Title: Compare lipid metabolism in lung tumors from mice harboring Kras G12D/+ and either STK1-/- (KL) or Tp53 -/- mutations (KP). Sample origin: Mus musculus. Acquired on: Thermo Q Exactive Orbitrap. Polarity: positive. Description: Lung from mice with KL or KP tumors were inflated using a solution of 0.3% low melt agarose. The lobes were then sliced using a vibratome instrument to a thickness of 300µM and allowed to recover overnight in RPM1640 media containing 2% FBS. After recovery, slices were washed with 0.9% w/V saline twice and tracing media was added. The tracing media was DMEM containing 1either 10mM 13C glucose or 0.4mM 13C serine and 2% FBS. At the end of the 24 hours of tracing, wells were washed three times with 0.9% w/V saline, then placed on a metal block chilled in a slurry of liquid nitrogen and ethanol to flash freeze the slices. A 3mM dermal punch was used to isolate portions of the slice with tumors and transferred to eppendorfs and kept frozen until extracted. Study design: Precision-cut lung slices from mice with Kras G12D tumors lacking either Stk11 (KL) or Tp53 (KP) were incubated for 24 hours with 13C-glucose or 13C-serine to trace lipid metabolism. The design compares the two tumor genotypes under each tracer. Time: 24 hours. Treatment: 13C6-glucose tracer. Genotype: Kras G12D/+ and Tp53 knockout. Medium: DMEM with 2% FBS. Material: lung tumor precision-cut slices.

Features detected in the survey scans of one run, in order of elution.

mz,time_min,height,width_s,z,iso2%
594.702,1.73,8.1e5,14,-,-
678.702,1.73,6.7e5,13,-,-
272.794,1.73,6.3e5,25,-,-
466.918,1.74,6.4e6,19,1,64
724.794,1.74,1.2e6,13,-,-
664.838,1.74,1.2e6,14,1,-
746.841,1.74,1.1e6,12,-,-
304.909,1.74,9.7e5,20,-,-
504.826,1.74,9.6e5,14,-,-
476.947,1.74,7.6e5,20,-,-
668.832,1.74,7.4e5,16,-,-
470.912,1.74,7.3e5,19,-,-
277.974,1.74,6.5e5,19,-,-
444.871,1.75,3.7e6,18,1,-
442.874,1.75,3.6e6,19,-,-
410.957,1.75,3.5e6,22,-,-
550.918,1.75,2.8e6,18,1,18
574.962,1.75,2.2e6,23,-,-
608.877,1.75,2.0e6,17,1,36
690.879,1.75,1.7e6,15,1,-
352.004,1.75,1.3e6,32,-,-
748.838,1.75,1.1e6,12,-,-
299.009,1.75,9.1e5,24,-,-
644.788,1.75,8.1e5,14,-,-
702.746,1.75,7.7e5,12,-,-
726.791,1.75,7.1e5,13,-,-
261.130,1.76,3.8e6,23,-,-
434.007,1.76,3.4e6,28,-,-
632.921,1.76,2.0e6,17,-,-
714.924,1.76,1.6e6,17,1,15
640.794,1.76,8.7e5,13,-,-
517.012,1.76,7.3e5,27,-,-
722.797,1.76,7.2e5,13,-,-
736.971,1.77,2.8e6,21,-,-
386.912,1.77,2.4e6,19,-,-
712.927,1.77,2.3e6,18,-,-
341.060,1.77,8.2e5,29,-,-
328.954,1.77,8.5e5,23,-,-
548.921,1.78,4.2e6,18,-,-
630.924,1.78,3.2e6,17,1,-
526.874,1.78,2.5e6,17,-,-
654.969,1.79,4.5e6,21,1,32
326.957,1.79,2.6e6,23,-,-
262.925,1.79,1.9e6,19,-,-
688.883,1.79,1.8e6,16,1,-
424.933,1.79,1.3e6,19,-,-
271.002,1.79,9.8e5,35,-,-
588.940,1.79,7.7e5,18,-,-
305.157,1.80,1.2e6,27,1,-
254.983,1.81,2.4e6,33,-,-
738.968,1.81,9.0e5,19,-,-
679.013,1.82,4.9e6,26,-,-
302.019,1.82,2.7e6,26,-,-
582.994,1.82,9.2e5,27,-,-
395.115,1.82,8.4e5,18,-,-
301.035,1.82,7.2e5,19,-,-
260.928,1.83,4.3e6,21,1,-
500.991,1.83,1.6e6,30,-,-
737.975,1.83,6.4e5,17,-,-
564.895,1.83,6.3e5,16,-,-
270.001,1.84,6.1e6,33,-,-
506.937,1.84,1.2e6,20,-,-
543.215,1.84,6.9e5,20,-,-
516.010,1.84,3.3e6,29,-,-
598.013,1.84,1.8e6,26,1,-
418.988,1.84,1.6e6,32,1,-
444.098,1.84,1.2e6,16,-,-
482.892,1.84,9.0e5,16,-,-
612.984,1.84,8.9e5,23,-,-
282.099,1.85,1.0e6,20,-,-
680.016,1.85,8.8e5,23,-,-
365.105,1.86,5.3e6,18,1,-
537.194,1.86,1.6e6,19,-,-
311.089,1.86,8.3e5,30,-,-
326.056,1.87,2.3e6,25,1,-
340.071,1.87,1.9e6,24,1,-
447.108,1.87,8.7e5,14,-,-
419.152,1.88,9.1e5,17,-,-
435.008,1.88,7.1e5,28,-,-
529.111,1.88,6.7e5,14,-,-
540.204,1.89,2.0e6,20,-,-
378.069,1.89,1.1e6,17,1,-
526.101,1.89,1.0e6,16,-,-
433.168,1.89,6.4e5,18,-,-
281.095,1.90,4.7e6,22,-,-
302.073,1.90,2.1e6,18,-,-
305.084,1.91,1.4e6,18,-,-
277.105,1.91,7.6e5,35,-,-
530.981,1.91,2.0e6,25,1,-
301.074,1.92,8.1e5,22,-,-
384.077,1.93,6.5e5,20,-,-
448.978,1.94,2.9e6,25,-,-
366.975,1.97,2.0e6,26,-,-
531.002,1.98,2.0e6,26,1,-
390.994,1.98,1.2e6,29,-,-
283.114,1.98,8.7e5,33,-,-
295.115,1.98,1.0e6,35,-,-
472.997,1.98,7.2e5,25,-,-
292.959,1.99,1.8e6,31,-,-
448.999,1.99,9.4e5,32,-,-
308.991,1.99,7.3e5,31,-,-
538.968,2.00,9.8e5,27,-,-
374.962,2.01,7.2e5,27,-,-
284.993,2.03,1.3e6,32,-,-
613.005,2.03,1.0e6,26,-,-
620.971,2.03,6.3e5,25,-,-
297.131,2.05,7.0e5,77,-,-
299.088,2.07,6.4e5,29,-,-
456.965,2.11,9.2e5,29,-,-
267.120,2.17,7.0e5,44,1,-
279.120,2.22,7.5e5,34,1,-
344.984,2.50,1.1e6,77,1,-
262.982,2.79,7.7e5,119,-,-
334.186,3.76,9.0e5,55,1,-
266.173,4.00,3.2e6,21,-,-
734.570,4.25,6.3e5,2,1,-
336.202,4.29,1.1e6,17,1,-
375.214,4.36,9.6e5,7,1,-
318.191,4.38,1.2e6,13,1,-
399.199,4.64,7.3e5,14,1,-
378.212,4.75,2.6e6,7,1,-
317.172,4.79,9.0e5,6,1,-
282.204,4.81,4.7e6,7,1,-
362.217,4.82,2.2e6,13,1,-
341.232,4.86,7.1e5,7,1,-
452.249,4.88,2.1e6,10,1,-
453.368,4.92,8.7e5,4,1,-
341.157,4.92,6.6e5,8,1,-
336.202,4.96,6.8e5,9,1,-
516.208,4.97,1.9e6,9,1,-
343.188,4.97,9.7e5,7,1,-
279.193,4.97,7.3e5,6,1,-
449.149,5.01,7.2e5,5,1,-
295.227,5.04,6.6e5,30,1,-
387.180,5.05,2.0e6,5,1,-
383.167,5.06,1.5e6,6,1,-
281.172,5.19,8.0e5,5,1,-
263.201,5.21,7.9e5,6,1,-
313.237,5.22,1.5e6,6,1,-
327.008,5.23,1.8e6,21,1,94
644.458,5.32,7.7e5,10,1,5
271.227,5.40,8.3e5,21,-,-
285.242,5.40,8.3e5,21,1,-
702.500,5.48,7.7e5,7,1,9
257.222,5.49,8.3e5,5,1,-
344.280,5.58,9.7e5,4,1,4
734.526,5.58,6.8e5,6,1,9
690.499,5.60,1.2e6,6,1,8
272.258,5.60,8.5e5,5,1,-
387.192,5.61,1.9e6,5,1,-
381.251,5.61,1.2e6,4,1,7
402.343,5.62,1.9e6,3,1,-
646.473,5.63,1.8e6,5,1,6
279.232,5.64,1.9e6,8,1,-
685.583,5.66,2.0e6,5,1,9
311.126,5.67,2.0e6,7,-,-
289.179,5.67,9.5e5,12,-,-
270.315,5.67,2.5e6,7,1,-
602.447,5.67,1.9e6,6,1,6
332.279,5.67,1.4e6,7,1,-
599.263,5.67,6.6e5,6,1,8
594.160,5.68,6.6e5,6,1,-
271.274,5.70,2.3e6,8,1,-
734.569,5.71,8.6e5,12,1,-
558.421,5.72,2.0e6,6,1,6
253.216,5.73,2.8e6,8,1,-
371.326,5.73,6.9e5,8,1,-
293.209,5.74,3.6e6,6,1,7
288.253,5.74,1.7e6,8,1,-
294.206,5.74,1.3e6,5,1,-
388.305,5.74,1.9e6,6,1,-
514.395,5.75,2.0e6,6,1,4
673.319,5.75,8.8e5,5,1,7
303.231,5.80,2.7e6,6,1,-
470.368,5.80,1.8e6,6,1,4
687.335,5.80,8.7e5,5,1,7
343.225,5.81,9.9e5,4,1,-
327.078,5.81,1.4e6,6,1,-
426.342,5.85,1.7e6,6,1,6
323.266,5.85,1.6e6,7,1,-
355.152,5.86,1.9e6,6,1,-
328.215,5.86,1.8e6,5,1,7
349.237,5.87,1.0e6,5,1,-
610.371,5.87,6.8e5,5,1,-
427.305,5.88,8.9e5,6,1,-
528.410,5.88,8.9e5,8,1,6
599.319,5.88,7.6e5,5,1,-
370.295,5.89,6.8e5,9,1,-
304.299,5.90,6.9e6,8,1,2
291.195,5.90,3.3e6,5,1,-
382.316,5.90,1.3e6,6,1,-
644.494,5.90,1.1e6,5,1,7
331.187,5.90,8.3e5,4,1,-
724.450,5.90,7.6e5,5,1,-
285.290,5.91,7.6e6,10,1,-
616.176,5.91,6.6e5,12,1,-
600.467,5.92,2.4e6,5,1,5
355.284,5.92,1.4e6,9,1,-
680.424,5.92,1.1e6,5,1,7
484.384,5.92,8.2e5,8,1,-
